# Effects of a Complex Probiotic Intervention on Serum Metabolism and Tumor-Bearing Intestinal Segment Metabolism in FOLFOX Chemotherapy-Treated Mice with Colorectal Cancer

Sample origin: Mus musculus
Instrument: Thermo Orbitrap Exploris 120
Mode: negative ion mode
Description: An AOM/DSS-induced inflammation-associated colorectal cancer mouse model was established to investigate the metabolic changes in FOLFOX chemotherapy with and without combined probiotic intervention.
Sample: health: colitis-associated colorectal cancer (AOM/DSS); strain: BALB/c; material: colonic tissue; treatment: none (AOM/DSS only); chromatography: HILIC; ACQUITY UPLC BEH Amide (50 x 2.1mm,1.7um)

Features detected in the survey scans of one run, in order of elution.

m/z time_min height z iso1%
103.023 0.76 1.2e5 - -
296.991 0.76 1.2e5 - -
342.076 0.76 9.4e4 - -
116.025 0.76 7.6e4 - -
140.010 0.76 7.2e4 - -
873.598 0.76 7.1e4 - -
261.024 0.77 7.3e5 - -
249.062 0.77 3.8e5 - -
171.986 0.77 3.3e5 - -
162.040 0.77 1.6e5 - -
90.018 0.77 9.8e4 - -
80.916 0.77 8.1e4 - -
279.035 0.78 9.2e5 1 11
511.302 0.78 8.7e5 1 22
169.011 0.78 5.9e5 - -
279.080 0.78 3.4e5 - -
197.006 0.78 2.1e5 - -
187.960 0.78 1.8e5 - -
244.997 0.78 1.5e5 - -
365.054 0.78 1.3e5 - -
229.019 0.78 1.2e5 - -
316.006 0.78 9.6e4 - -
381.077 0.79 9.5e5 1 13
254.067 0.79 3.3e5 - -
250.056 0.79 3.0e5 - -
187.133 0.79 2.2e5 - -
83.013 0.79 1.9e5 - -
127.001 0.79 1.7e5 - -
172.024 0.79 1.3e5 - -
219.989 0.79 1.2e5 - -
211.133 0.79 1.1e5 - -
84.951 0.79 7.7e4 - -
183.015 0.80 1.0e6 - -
164.035 0.80 1.3e5 - -
300.032 0.80 1.1e5 - -
298.077 0.80 1.0e5 - -
598.306 0.80 8.8e4 - -
187.051 0.80 7.3e4 - -
364.051 0.81 8.6e5 - -
497.287 0.81 6.5e5 - -
